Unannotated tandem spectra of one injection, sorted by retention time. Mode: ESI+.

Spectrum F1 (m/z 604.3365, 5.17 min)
strong (>30%): 604.336
medium (5-30%): 133.087 145.028 166.089 177.116 212.093 263.059 289.098 291.163 300.093 315.136 330.146 334.115 359.158 384.077 464.202 465.175 465.219 492.163 601.320 601.808 602.829

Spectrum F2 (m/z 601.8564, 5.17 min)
strong (>30%): 133.086 144.078 166.088
medium (5-30%): 78.934 117.096 134.087 144.017 167.082 167.125 177.115 180.106 215.053 229.044 232.136 242.187 327.111 377.020 475.956 477.085 499.564 594.871 599.373

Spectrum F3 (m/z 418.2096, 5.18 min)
strong (>30%): 294.137
medium (5-30%): 107.050 116.973 120.082 130.067 146.060 147.043 170.080 177.057 188.070 189.075 200.071 219.095 221.112 234.114 235.122 249.134 250.166 293.130 295.142 313.206 357.220

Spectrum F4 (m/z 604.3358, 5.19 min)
strong (>30%): 604.341
medium (5-30%): 122.098 133.090 166.090 177.054 213.157 215.046 223.120 230.110 337.280 344.215 351.119 359.162 386.661 409.949 463.267 464.214 478.195 508.619 523.270 601.322 602.317

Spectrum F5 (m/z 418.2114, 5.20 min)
strong (>30%): 294.136
medium (5-30%): 107.049 108.081 120.080 130.064 152.060 178.071 188.069 202.127 230.059 234.092 234.112 235.128 248.100 249.133 252.089 295.139 301.172 303.166 318.061 337.178 383.162

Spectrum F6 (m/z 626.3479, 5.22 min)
strong (>30%): 626.348
medium (5-30%): 133.089 134.091 144.078 623.031 624.025 624.355
weak (<5%): 143.119 145.033 167.066 169.135 173.153 219.125 337.115 342.086 364.785 372.245 451.043 470.307 530.996 543.774 623.355

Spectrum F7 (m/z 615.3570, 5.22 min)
strong (>30%): 133.087 144.077 155.100 177.112
medium (5-30%): 54.080 63.892 117.092 166.093 169.103 192.081 221.130 221.150 280.144 297.009 303.123 304.125 307.131 321.177 354.101 387.203 413.263 479.242

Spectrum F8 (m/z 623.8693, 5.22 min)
strong (>30%): 622.028
medium (5-30%): 133.086 166.089 464.217 465.224 475.991 477.989 540.005 558.018

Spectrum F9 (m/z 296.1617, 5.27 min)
strong (>30%): 96.082 110.061 124.076 164.070 211.121 225.138 285.160
medium (5-30%): 106.066 136.077 140.993 181.104 210.111 212.129 239.151 262.150 265.138 269.130 270.133 271.141 283.143 284.151 286.166

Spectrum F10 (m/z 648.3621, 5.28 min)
strong (>30%): 648.364
medium (5-30%): 133.086 167.074 177.114 178.120 188.096 199.134 211.083 227.069 230.113 241.052 262.122 343.114 344.218 368.153 380.061 415.424 460.191 463.968 582.231 645.351 645.854

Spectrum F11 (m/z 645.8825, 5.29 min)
strong (>30%): 133.087 144.079 177.116 188.105 210.121 221.138 251.953 283.129 299.026 301.143 303.089 311.180 321.686 329.087 329.148 342.185 368.154 418.082 535.057 536.668 574.325 625.353

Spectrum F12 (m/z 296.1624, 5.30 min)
strong (>30%): 110.060 124.077 125.083 136.076 164.071 211.121 285.159
medium (5-30%): 96.083 120.081 132.081 140.994 165.075 180.101 197.108 212.128 225.138 265.132 269.125 270.132 284.150 286.158 287.168

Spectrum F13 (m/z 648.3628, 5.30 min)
strong (>30%): 133.088 648.361
medium (5-30%): 96.065 102.065 129.022 144.077 175.097 175.123 217.092 271.141 312.129 343.163 346.079 347.178 363.033 390.995 452.082 508.121 537.483 546.182 645.857 646.376

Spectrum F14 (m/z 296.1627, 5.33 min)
strong (>30%): 110.061 124.076 125.084 136.076 164.071 211.123 269.131 285.159
medium (5-30%): 96.082 106.067 165.074 180.102 210.116 212.128 224.132 225.138 226.142 239.152 270.135 271.142 283.144 286.161

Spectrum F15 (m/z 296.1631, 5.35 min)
strong (>30%): 110.060 124.077 125.083 136.076 164.070 211.123 225.139 285.159
medium (5-30%): 106.067 126.091 165.074 180.102 210.115 212.130 224.131 226.144 269.129 270.135 271.142 283.143 284.147 286.165

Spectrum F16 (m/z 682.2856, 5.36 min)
strong (>30%): 207.066 221.081
medium (5-30%): 147.045 166.087 175.042 177.055 177.110 179.071 208.069 222.082 403.135 623.208 624.207 682.286
weak (<5%): 119.048 133.085 144.077 481.253

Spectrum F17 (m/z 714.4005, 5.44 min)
strong (>30%): 251.091
medium (5-30%): 133.085 147.045 175.041 177.117 179.067 201.114 207.064 242.150 252.097 331.052 376.214 403.139 437.923 446.147 456.166 653.231 712.289 712.299 714.401
weak (<5%): 147.096 203.004

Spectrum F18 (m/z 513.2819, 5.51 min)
strong (>30%): 107.049 130.065 133.087 144.077 177.055 177.112 188.104 285.120 511.271 511.599 513.283
medium (5-30%): 155.041 166.094 172.076 204.073 234.119 236.103 265.133 289.108 391.171 446.213 484.227

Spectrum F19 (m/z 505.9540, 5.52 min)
strong (>30%): 133.087 144.079 177.112
medium (5-30%): 102.070 149.029 155.096 168.103 177.052 196.081 209.102 212.130 227.101 233.075 245.094 285.097 287.249 325.097 355.125 373.133 393.210 453.216 482.251

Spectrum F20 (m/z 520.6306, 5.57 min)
strong (>30%): 102.069 133.087 177.112 236.108 294.111
medium (5-30%): 107.049 144.074 155.098 166.092 174.072 188.110 239.146 271.143 284.131 295.110 311.139 323.225 332.148 341.235 359.242 400.155 518.271

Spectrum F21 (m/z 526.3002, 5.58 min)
strong (>30%): 102.069 107.048 124.081 133.086 144.076 146.093 166.091 177.112 294.113 526.298
medium (5-30%): 117.090 131.069 164.066 177.085 188.102 252.099 295.115 371.090 393.204 400.153 401.160 481.259

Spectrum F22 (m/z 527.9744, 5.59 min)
strong (>30%): 102.069 124.080 133.086 144.076 166.091 177.111
medium (5-30%): 177.146 214.118 221.139 221.176 251.083 282.034 287.147 349.187 355.129 370.124 371.904 420.251 523.255 525.292 525.938 526.257

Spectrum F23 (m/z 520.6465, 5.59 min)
strong (>30%): 102.068 107.050 133.086 177.114 294.113
medium (5-30%): 119.048 134.096 144.075 155.100 175.093 188.069 235.899 236.108 283.176 285.113 324.277 328.755 341.234 394.142 400.149 405.225 490.427

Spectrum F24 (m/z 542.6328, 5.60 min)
strong (>30%): 133.087 166.088 177.112 421.244 540.616 542.633
medium (5-30%): 122.066 136.074 144.079 153.101 154.092 182.061 221.136 232.137 262.125 297.155 304.090 325.167 406.211 418.211 419.211 540.967

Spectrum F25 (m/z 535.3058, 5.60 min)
strong (>30%): 102.068 124.081 133.087 144.077 146.092 161.063 166.090 177.114 182.061 188.103
medium (5-30%): 137.064 155.097 159.115 175.091 218.103 221.146 232.098 277.092 327.021 383.185 435.227 525.291

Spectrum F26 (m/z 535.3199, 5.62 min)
strong (>30%): 102.069 124.082 133.086 177.111
medium (5-30%): 115.074 117.090 131.075 137.064 144.075 146.095 155.101 159.102 175.096 178.110 188.102 221.137 243.115 251.076 277.105 363.185 383.676 525.293

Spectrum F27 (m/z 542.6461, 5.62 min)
strong (>30%): 102.068 133.086 144.077 168.106 177.112 188.104 271.142 383.679 419.218 420.225 421.237 422.230
medium (5-30%): 135.104 155.103 166.094 217.107 295.141 305.169 384.665 418.212 526.278 540.962

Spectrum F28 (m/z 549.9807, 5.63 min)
strong (>30%): 102.070 133.085 144.078 166.090 177.111
medium (5-30%): 125.089 131.060 152.061 155.103 161.065 175.090 188.098 199.092 210.117 254.144 257.837 292.140 331.170 349.176 423.267 479.265 548.352

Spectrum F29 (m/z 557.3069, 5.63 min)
strong (>30%): 133.086 144.078 177.110 555.641 557.312
medium (5-30%): 102.081 146.092 152.059 160.044 161.068 166.087 188.102 221.142 254.147 287.145 322.114 322.967 349.183 425.052 435.220 493.765 555.302

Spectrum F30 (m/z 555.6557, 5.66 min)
strong (>30%): 102.070 124.081 133.085 144.077 166.088 177.114 188.099 221.141
medium (5-30%): 131.071 134.094 137.059 146.096 161.072 168.103 284.150 331.166 349.184 393.209 419.216 463.248 481.257 553.315

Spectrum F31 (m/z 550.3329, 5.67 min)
strong (>30%): 124.080 133.086
medium (5-30%): 102.067 144.079 152.060 161.057 175.091 177.112 178.113 188.099 210.114 246.970 256.140 277.091 339.150 347.170 350.111 391.196 394.202 547.353 548.300 550.329

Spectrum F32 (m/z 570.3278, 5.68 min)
strong (>30%): 124.078 133.087 144.073 146.093 166.089 177.112
medium (5-30%): 102.070 155.099 161.065 175.096 180.097 188.103 221.140 243.121 255.117 355.122 383.698 393.212 481.261 511.266 525.282 567.303

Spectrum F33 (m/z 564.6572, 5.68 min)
strong (>30%): 102.067 133.086 155.098 177.110
medium (5-30%): 111.073 124.081 134.090 144.075 146.094 166.087 168.108 175.097 177.055 178.112 210.109 218.106 221.136 233.067 251.123 273.115 277.088 419.215

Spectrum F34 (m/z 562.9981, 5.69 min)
strong (>30%): 102.070 124.082 133.086 144.075 146.093 177.113
medium (5-30%): 117.055 134.092 145.025 153.091 155.097 156.111 168.113 174.070 177.054 196.090 308.034 381.155 393.206 445.193 520.185 561.330

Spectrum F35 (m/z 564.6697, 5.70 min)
strong (>30%): 102.067 124.079 133.086 177.111
medium (5-30%): 106.079 117.088 134.090 144.092 146.096 155.096 159.105 160.042 168.103 177.045 182.063 188.102 221.136 305.135 331.223 347.162 409.184 562.347

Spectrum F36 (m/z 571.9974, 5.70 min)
strong (>30%): 133.087 144.076 146.093 166.090 177.111
medium (5-30%): 102.067 124.081 133.064 134.090 140.029 161.093 188.099 199.122 241.125 317.138 349.184 393.202 481.259 523.274 526.289 569.304 569.978

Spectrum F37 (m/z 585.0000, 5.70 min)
strong (>30%): 124.084 133.086 144.075 146.095 166.088 177.113 188.099 221.132 462.203 463.210
medium (5-30%): 102.067 138.027 149.061 210.116 245.116 297.119 305.157 331.166 360.200 437.239 479.239 569.301

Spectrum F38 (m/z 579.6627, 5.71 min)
strong (>30%): 102.069 133.086 177.112
medium (5-30%): 124.079 131.054 131.074 134.089 144.077 146.095 161.116 166.090 174.072 178.112 179.974 212.871 221.141 233.065 375.699 419.217 437.235 507.289 559.185

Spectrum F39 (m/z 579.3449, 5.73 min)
strong (>30%): 102.066 133.085
medium (5-30%): 119.043 124.080 134.091 144.073 146.092 155.096 156.103 166.086 177.111 188.103 221.135 233.124 306.081 427.101 455.275 487.233 541.164 559.186 577.189 577.289

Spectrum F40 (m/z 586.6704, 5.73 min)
strong (>30%): 102.067 133.086 177.110 462.199
medium (5-30%): 124.080 144.075 146.095 155.099 166.086 188.101 221.137 232.125 317.048 331.165 343.160 344.172 393.200 437.234 463.210 464.210 525.289 586.664

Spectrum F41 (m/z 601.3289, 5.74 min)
strong (>30%): 102.067 133.085 144.076 177.110 221.135 599.318 601.330
medium (5-30%): 124.079 166.091 168.108 175.098 178.113 233.133 271.126 375.204 393.208 435.218 454.203 481.256 525.266 599.659 599.668

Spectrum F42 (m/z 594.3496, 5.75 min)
strong (>30%): 102.067 133.084 146.092 177.109 343.160
medium (5-30%): 60.966 111.070 124.080 131.070 134.087 137.066 140.067 144.077 155.097 166.087 168.105 221.133 269.948 344.165 389.087 409.191 592.327

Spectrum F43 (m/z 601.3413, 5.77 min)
strong (>30%): 133.086 144.077 177.111
medium (5-30%): 55.068 124.080 146.091 166.090 175.078 178.108 182.059 188.102 192.060 199.091 221.137 295.145 342.222 376.232 393.197 419.213 437.234 567.279 569.310

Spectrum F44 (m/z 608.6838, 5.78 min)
strong (>30%): 124.079 133.083 146.091 177.108
medium (5-30%): 102.066 117.091 134.086 135.098 144.077 155.095 166.091 174.070 177.048 180.095 188.101 283.173 303.174 317.146 318.141 357.176 463.253 555.230

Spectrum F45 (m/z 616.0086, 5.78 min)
strong (>30%): 133.083 144.073 146.091 177.108
medium (5-30%): 102.066 124.079 131.066 134.087 155.094 157.079 166.086 188.102 210.106 219.116 221.134 232.127 375.192 548.352 595.306 613.325 614.003 614.321

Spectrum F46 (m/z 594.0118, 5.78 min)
strong (>30%): 133.084 343.157
medium (5-30%): 102.068 124.077 140.065 146.094 155.099 155.994 166.083 177.108 285.110 291.163 344.160 408.018 438.030 450.215 466.226 467.232 486.144 487.137 591.300 592.304

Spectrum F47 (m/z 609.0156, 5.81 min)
strong (>30%): 124.075 133.083 146.091 177.106 180.097 303.164
medium (5-30%): 102.066 131.062 155.094 175.090 188.092 219.114 221.128 273.091 304.164 315.121 317.135 338.129 447.171 482.202 567.265 606.321

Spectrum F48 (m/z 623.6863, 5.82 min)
strong (>30%): 133.081 622.010
medium (5-30%): 102.065 111.075 124.078 146.090 148.068 155.097 174.069 175.090 177.046 177.107 337.133 415.967 455.967 477.975 539.993 557.999
weak (<5%): 131.070 301.145 351.058 475.977

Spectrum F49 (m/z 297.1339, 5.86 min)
strong (>30%): 133.059 147.074
medium (5-30%): 91.051 105.064 107.044 119.079 121.060 131.044 132.049 134.062 148.076
weak (<5%): 103.050 106.068 129.062 145.058 149.052 171.074

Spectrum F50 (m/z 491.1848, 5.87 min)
strong (>30%): 102.063 133.080 177.048 177.104 186.052
medium (5-30%): 107.046 121.058 124.077 133.059 137.054 139.045 146.088 149.051 155.092 195.058 203.029 221.035 233.061 239.048 249.100 334.113 481.231

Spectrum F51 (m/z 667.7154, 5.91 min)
strong (>30%): 102.065 133.081 177.106 353.102
medium (5-30%): 113.057 117.087 122.063 124.077 131.073 144.073 146.088 155.095 175.092 184.969 188.097 199.080 221.128 331.158 337.134 354.109 355.115 645.682

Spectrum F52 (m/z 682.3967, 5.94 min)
strong (>30%): 102.067 124.079 133.083 177.107
medium (5-30%): 71.991 115.074 117.088 131.069 134.087 142.087 144.075 146.090 147.032 155.097 166.089 175.097 190.112 221.133 265.172 337.133 371.218 446.220

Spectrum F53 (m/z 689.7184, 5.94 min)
strong (>30%): 102.066 124.079 133.083 134.087 146.093 155.095 166.084 168.100 177.105
medium (5-30%): 111.072 144.074 175.091 177.048 188.100 190.120 193.103 199.120 221.129 232.126 337.134 442.236 689.719

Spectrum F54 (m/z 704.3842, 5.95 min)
strong (>30%): 124.077 133.083 144.074 146.088 166.085 168.105 177.107 188.096 704.379
medium (5-30%): 102.067 175.091 177.047 190.122 221.134 251.077 265.162 349.169 353.098 389.175 516.260 526.299 701.400

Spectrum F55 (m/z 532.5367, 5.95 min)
strong (>30%): 102.067 124.078 133.084 144.074 152.056 177.109
medium (5-30%): 125.018 146.089 147.032 149.078 166.087 188.097 196.079 221.131 232.125 233.062 240.105 276.159 322.125 375.191 383.183 437.217

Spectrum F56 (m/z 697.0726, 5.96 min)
strong (>30%): 124.078 133.082 177.110
medium (5-30%): 89.059 102.066 131.062 136.069 144.072 146.091 155.097 159.098 166.088 187.140 188.102 196.090 210.105 291.170 295.041 379.155 383.185 419.215 613.328

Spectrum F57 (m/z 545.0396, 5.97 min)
strong (>30%): 102.067 131.058 133.084 144.073 177.108 233.066 481.244
medium (5-30%): 124.079 134.087 137.059 139.050 152.058 160.044 166.084 174.064 178.108 188.100 210.111 232.123 299.166 349.183 393.197

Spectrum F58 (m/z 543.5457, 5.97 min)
strong (>30%): 102.065 124.078 133.083 137.058 144.074 166.086 177.107 188.096
medium (5-30%): 138.030 146.091 149.079 155.099 168.103 174.070 210.111 212.126 221.132 262.117 299.168 305.157 481.256 525.273

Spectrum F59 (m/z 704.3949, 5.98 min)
strong (>30%): 124.075 133.084 177.109 188.099 336.170
medium (5-30%): 102.066 144.073 155.095 158.111 159.086 161.054 166.086 175.090 178.115 221.042 221.136 305.147 337.090 363.048 438.029 477.199 702.376

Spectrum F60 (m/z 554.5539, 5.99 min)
strong (>30%): 124.077 133.083 144.073 166.087 177.109 210.109
medium (5-30%): 102.065 122.044 131.061 138.029 146.091 147.040 152.054 161.058 168.101 174.074 175.092 196.082 221.136 232.123 240.106 277.091

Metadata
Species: Homo sapiens
Instrument: maXis
Study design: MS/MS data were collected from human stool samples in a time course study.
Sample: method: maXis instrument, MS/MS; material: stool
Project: Human Stool Study from Human Stool
Keywords: Human, Time Course, Stool
